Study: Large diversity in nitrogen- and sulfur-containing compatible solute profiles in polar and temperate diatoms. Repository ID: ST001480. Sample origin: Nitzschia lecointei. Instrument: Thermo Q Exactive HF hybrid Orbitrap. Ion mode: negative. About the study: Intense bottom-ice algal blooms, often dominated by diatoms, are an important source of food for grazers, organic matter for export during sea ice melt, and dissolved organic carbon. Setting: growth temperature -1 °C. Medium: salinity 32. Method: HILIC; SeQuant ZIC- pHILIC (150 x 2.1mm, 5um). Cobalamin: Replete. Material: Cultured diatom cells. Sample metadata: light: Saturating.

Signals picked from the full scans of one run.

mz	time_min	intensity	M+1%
301.066	11.93	2.5e5	-
141.001	11.93	1.4e5	-
474.147	11.94	4.8e5	-
61.009	11.94	1.6e5	-
133.040	11.96	1.2e5	-
133.026	11.96	9.8e4	-
115.003	11.97	3.8e5	-
103.998	11.99	1.1e5	-
287.050	12.00	4.1e5	-
172.010	12.00	4.0e5	-
154.011	12.00	3.6e5	-
187.987	12.00	1.9e5	-
206.163	12.00	1.2e5	-
173.011	12.00	9.9e4	-
205.072	12.02	2.9e5	-
287.038	12.02	2.4e5	-
100.039	12.02	1.1e5	-
87.044	12.02	1.1e5	-
213.074	12.05	2.1e5	-
273.039	12.07	1.9e5	-
115.039	12.07	1.3e5	-
89.023	12.07	1.1e5	-
134.071	12.08	1.9e5	-
309.020	12.08	1.4e5	-
130.040	12.10	4.2e5	-
73.028	12.10	4.0e5	-
60.974	12.10	1.9e5	-
120.037	12.10	1.7e5	-
133.013	12.10	1.1e5	-
239.106	12.10	1.1e5	-
77.053	12.11	6.0e5	-
171.067	12.11	5.3e5	-
118.040	12.11	4.3e5	-
122.035	12.11	3.6e5	-
186.078	12.11	3.2e5	-
162.067	12.11	2.9e5	-
173.046	12.11	1.8e5	-
125.035	12.11	1.5e5	-
201.078	12.11	1.5e5	-
99.008	12.11	8.0e4	-
131.035	12.13	6.6e5	-
159.067	12.13	4.7e5	-
144.056	12.13	2.4e5	-
198.078	12.13	2.1e5	-
173.083	12.13	1.9e5	-
91.021	12.13	1.6e5	-
195.030	12.13	1.4e5	-
107.037	12.13	1.3e5	-
170.009	12.13	1.3e5	-
84.008	12.14	1.4e5	-
131.082	12.14	9.1e4	-
85.028	12.16	1.1e5	-
61.017	12.17	2.6e5	-
157.012	12.17	1.1e5	-
136.051	12.19	6.9e5	-
148.051	12.19	6.7e5	-
82.029	12.19	6.6e5	-
122.035	12.19	6.3e5	-
163.062	12.19	6.3e5	-
105.045	12.19	6.0e5	-
123.055	12.19	5.9e5	-
82.040	12.19	5.7e5	-
81.045	12.19	5.6e5	-
150.066	12.19	4.5e5	-
110.035	12.19	4.5e5	-
138.066	12.19	4.4e5	-
133.051	12.19	4.4e5	-
111.055	12.19	4.3e5	-
65.997	12.19	4.3e5	-
95.024	12.19	4.1e5	-
108.019	12.19	4.0e5	-
124.051	12.19	3.8e5	-
107.024	12.19	3.6e5	-
114.019	12.19	3.5e5	-
61.027	12.19	2.8e5	-
149.046	12.19	2.8e5	-
177.078	12.19	2.5e5	-
137.035	12.19	2.3e5	-
146.035	12.19	2.0e5	-
96.056	12.19	1.9e5	-
100.039	12.19	1.6e5	-
202.073	12.19	1.5e5	-
111.019	12.19	1.4e5	-
61.004	12.21	5.2e5	-
61.003	12.21	4.5e5	-
229.048	12.21	1.9e5	-
123.901	12.21	1.6e5	-
233.052	12.22	2.9e5	-
227.496	12.22	2.0e5	-
440.110	12.22	1.3e5	-
60.869	12.24	5.7e5	-
387.152	12.24	2.0e5	-
389.080	12.24	1.7e5	-
187.062	12.24	1.7e5	-
171.006	12.24	1.6e5	-
215.053	12.24	1.3e5	-
103.998	12.24	1.1e5	-
181.014	12.25	3.0e5	-
256.068	12.25	2.9e5	-
99.019	12.25	2.1e5	-
171.012	12.25	1.9e5	-
249.029	12.25	1.3e5	-
139.039	12.25	1.2e5	-
118.040	12.27	4.3e5	-
147.067	12.27	3.0e5	-
61.027	12.27	3.0e5	-
90.009	12.27	3.0e5	-
213.074	12.27	2.1e5	-
100.985	12.27	1.8e5	-
120.056	12.29	5.2e5	-
60.957	12.29	2.5e5	-
194.906	12.29	1.4e5	-
154.947	12.29	1.2e5	-
172.957	12.30	2.4e5	-
227.492	12.30	1.8e5	-
115.039	12.30	1.4e5	-
255.034	12.30	1.2e5	-
194.035	12.32	1.7e5	-
91.021	12.32	1.2e5	-
60.869	12.33	7.1e5	-
60.978	12.33	2.2e5	-
503.163	12.35	3.2e5	-
193.035	12.35	1.9e5	-
96.969	12.37	1.7e5	-
103.998	12.37	1.1e5	-
87.044	12.37	1.0e5	-
61.010	12.38	1.7e5	-
171.006	12.40	1.6e5	-
134.960	12.40	8.6e4	-
114.935	12.41	1.5e5	-
73.028	12.41	1.2e5	-
121.028	12.45	5.6e5	-
90.009	12.46	1.8e5	-
399.047	12.46	1.3e5	-
112.998	12.46	1.3e5	-
60.979	12.48	3.1e5	-
152.046	12.48	1.6e5	-
61.115	12.50	6.1e5	-
136.051	12.50	4.9e5	-
171.067	12.50	4.3e5	-
76.990	12.50	2.3e5	-
125.035	12.51	2.3e5	-
75.993	12.51	2.3e5	-
116.024	12.51	1.8e5	-
111.019	12.51	1.7e5	-
225.089	12.51	1.4e5	-
135.056	12.51	1.3e5	-
168.042	12.53	2.2e5	-
206.952	12.53	1.2e5	-
172.976	12.54	1.7e5	-
213.074	12.54	1.7e5	-
172.062	12.54	1.4e5	-
165.078	12.54	1.1e5	-
122.035	12.56	4.3e5	-
66.009	12.56	3.7e5	-
189.078	12.56	2.5e5	-
103.003	12.56	2.3e5	-
156.942	12.56	2.0e5	-
161.046	12.56	1.8e5	-
177.078	12.56	1.6e5	-
134.071	12.56	1.5e5	-
228.089	12.56	1.5e5	-
160.051	12.56	1.0e5	-
188.954	12.56	1.0e5	-
87.044	12.56	9.0e4	-
101.060	12.58	1.3e5	-
88.003	12.58	9.6e4	-
339.904	12.59	1.3e5	-
72.992	12.61	1.0e5	-
92.049	12.62	2.0e5	-
107.024	12.66	4.7e5	-
132.983	12.66	3.7e5	-
124.051	12.66	3.6e5	-
138.066	12.66	3.0e5	-
108.019	12.66	3.0e5	-
99.019	12.66	2.3e5	-
97.040	12.66	2.3e5	-
133.040	12.66	1.7e5	-
72.008	12.66	1.7e5	-
184.062	12.66	1.3e5	-
190.974	12.66	1.1e5	-
112.039	12.66	1.1e5	-
261.073	12.69	3.5e5	-
190.073	12.69	1.6e5	-
173.046	12.69	1.2e5	-
148.961	12.70	2.6e5	-
76.969	12.72	5.1e5	-
61.005	12.72	2.6e5	-
140.965	12.72	2.6e5	-
61.017	12.72	2.5e5	-
283.043	12.72	1.6e5	-
134.046	12.74	2.3e5	-
110.043	12.74	1.5e5	-
129.091	12.74	7.8e4	-
238.949	12.75	1.9e5	-
188.954	12.75	1.2e5	-
61.115	12.77	5.9e5	-
60.869	12.77	5.7e5	-
60.979	12.77	3.1e5	-
180.958	12.77	2.2e5	-
89.023	12.77	1.3e5	-
115.039	12.77	1.2e5	-
102.055	12.77	1.0e5	-
237.125	12.77	1.0e5	-
60.974	12.79	1.6e5	-
154.947	12.80	9.1e4	-
141.001	12.82	1.5e5	-
64.000	12.83	1.6e5	-
157.012	12.83	7.2e4	-
194.905	12.86	1.4e5	-
68.013	12.88	7.1e5	-
65.997	12.88	3.8e5	-
66.009	12.88	3.7e5	-
135.944	12.88	2.0e5	-
213.074	12.88	1.9e5	-
97.040	12.88	1.9e5	-
111.019	12.88	1.6e5	-
143.107	12.88	1.6e5	-
73.028	12.88	1.4e5	-
322.045	12.90	1.6e5	-
116.933	12.90	8.0e4	-
157.051	12.91	6.9e5	-
130.040	12.91	6.8e5	-
121.051	12.91	6.0e5	-
133.051	12.91	5.6e5	-
159.067	12.91	5.1e5	-
150.066	12.91	4.8e5	-
147.067	12.91	4.4e5	-
175.062	12.91	4.1e5	-
162.067	12.91	4.0e5	-
144.056	12.91	3.1e5	-
198.078	12.91	3.1e5	-
146.072	12.91	3.0e5	-
437.115	12.91	2.9e5	-
124.051	12.91	2.9e5	-
187.062	12.91	2.9e5	-
260.063	12.91	2.7e5	-
111.055	12.91	2.5e5	-
116.024	12.91	2.4e5	-
173.083	12.91	2.4e5	-
242.053	12.91	2.4e5	-
160.051	12.91	2.3e5	-
119.024	12.91	2.3e5	-
172.062	12.91	2.2e5	-
190.073	12.91	1.9e5	-
184.062	12.91	1.8e5	-
135.055	12.91	1.6e5	-
174.067	12.91	1.5e5	-
200.094	12.91	1.5e5	-
142.040	12.91	1.4e5	-
165.078	12.91	1.4e5	-
114.055	12.91	8.3e4	-
60.967	12.93	7.2e5	-
136.051	12.93	6.7e5	-
134.035	12.93	6.1e5	-
118.040	12.93	5.9e5	-
163.062	12.93	5.6e5	-
123.055	12.93	4.7e5	-
122.035	12.93	4.2e5	-
189.078	12.93	3.8e5	-
107.024	12.93	3.5e5	-
61.017	12.93	3.2e5	-
61.027	12.93	3.0e5	-
93.008	12.93	2.6e5	-
173.046	12.93	2.5e5	-
177.078	12.93	2.1e5	-
164.046	12.93	2.1e5	-
133.040	12.93	2.0e5	-
202.073	12.93	2.0e5	-
89.013	12.93	1.9e5	-
96.056	12.93	1.3e5	-
121.043	12.93	1.1e5	-
451.123	12.94	2.2e5	-
261.060	12.96	5.3e5	-
259.023	12.96	3.6e5	-
60.957	12.96	2.4e5	-
171.011	12.96	1.4e5	-
87.019	12.97	1.7e5	-
243.049	12.99	5.1e5	-
200.986	12.99	3.3e5	-
215.074	12.99	2.3e5	-
96.976	12.99	1.3e5	-
61.115	13.00	6.7e5	-
437.129	13.00	3.2e5	-
453.093	13.00	1.6e5	-
60.974	13.00	1.2e5	-
101.060	13.00	1.1e5	-
665.216	13.02	1.8e5	-
61.017	13.03	4.6e5	-
172.976	13.03	1.1e5	-
112.998	13.03	9.9e4	-
323.029	13.03	9.8e4	-
214.081	13.05	2.2e5	-
118.040	13.06	5.9e5	-
146.072	13.06	2.7e5	-
115.075	13.06	1.3e5	-
114.935	13.10	1.6e5	-
179.056	13.13	4.7e5	-
84.008	13.13	1.2e5	-
108.019	13.14	7.2e5	-
110.035	13.14	7.0e5	-
186.078	13.14	6.9e5	-
118.040	13.14	6.9e5	-
130.040	13.14	6.5e5	-
90.009	13.14	6.5e5	-
95.024	13.14	6.2e5	-
61.115	13.14	6.1e5	-
93.008	13.14	6.1e5	-
175.062	13.14	5.9e5	-
86.024	13.14	5.9e5	-
99.019	13.14	5.5e5	-
124.051	13.14	5.5e5	-
162.067	13.14	5.5e5	-
149.046	13.14	5.4e5	-
121.040	13.14	4.9e5	-
189.078	13.14	4.9e5	-
138.066	13.14	4.8e5	-
111.055	13.14	4.8e5	-
147.067	13.14	4.2e5	-
97.040	13.14	4.2e5	-
144.056	13.14	3.8e5	-
146.035	13.14	3.6e5	-
177.078	13.14	3.6e5	-
187.062	13.14	3.6e5	-
137.035	13.14	3.4e5	-
125.035	13.14	3.3e5	-
67.029	13.14	3.3e5	-
198.078	13.14	3.2e5	-
202.073	13.14	3.1e5	-
117.019	13.14	3.1e5	-
119.024	13.14	3.0e5	-
74.024	13.14	3.0e5	-
172.062	13.14	2.8e5	-
190.073	13.14	2.7e5	-
160.051	13.14	2.7e5	-
96.008	13.14	2.5e5	-
135.056	13.14	2.4e5	-
216.089	13.14	2.2e5	-
108.056	13.14	2.1e5	-
135.030	13.14	1.9e5	-
100.039	13.14	1.4e5	-
146.045	13.14	1.3e5	-
241.012	13.16	3.8e5	-
61.004	13.16	2.6e5	-
565.049	13.16	2.3e5	-
60.978	13.16	2.2e5	-
154.947	13.16	1.3e5	-
137.940	13.16	1.1e5	-
96.056	13.17	1.9e5	-
324.135	13.17	1.6e5	-
115.075	13.17	1.1e5	-
87.044	13.17	9.0e4	-
61.002	13.19	6.4e5	-
345.115	13.19	1.5e5	-
175.036	13.19	1.2e5	-
60.869	13.20	6.8e5	-
115.003	13.20	1.4e5	-
351.042	13.22	1.3e5	-
323.145	13.23	5.7e5	-
273.157	13.23	3.8e5	-
151.062	13.23	9.6e4	-
302.148	13.25	5.5e5	-
339.110	13.25	2.5e5	-
189.040	13.25	1.3e5	-
323.133	13.26	5.8e5	-
61.027	13.26	3.2e5	-
115.039	13.26	1.6e5	-
197.140	13.28	9.6e4	-
157.012	13.29	1.1e5	-
123.901	13.32	1.2e5	-
259.142	13.34	4.1e5	-
60.973	13.34	2.1e5	-
64.000	13.34	1.5e5	-
339.904	13.35	1.1e5	-
399.131	13.38	6.6e5	-
149.008	13.40	5.9e5	-
150.066	13.40	4.2e5	-
90.009	13.40	2.7e5	-
111.019	13.40	2.0e5	-
146.035	13.40	1.6e5	-
259.044	13.40	1.4e5	-
173.046	13.40	1.4e5	-
160.051	13.40	1.3e5	-
200.094	13.40	1.3e5	-
130.040	13.41	5.0e5	-
173.083	13.41	1.9e5	-
191.019	13.41	1.7e5	-
216.089	13.41	1.7e5	-
61.010	13.41	1.6e5	-
171.012	13.41	1.3e5	-
96.008	13.41	1.3e5	-
133.059	13.41	1.1e5	-
116.927	13.43	5.7e5	-
497.099	13.43	3.1e5	-
238.879	13.43	1.0e5	-
190.073	13.44	1.4e5	-
206.163	13.44	1.2e5	-
84.008	13.46	1.6e5	-
118.997	13.46	1.3e5	-
429.222	13.47	3.0e5	-
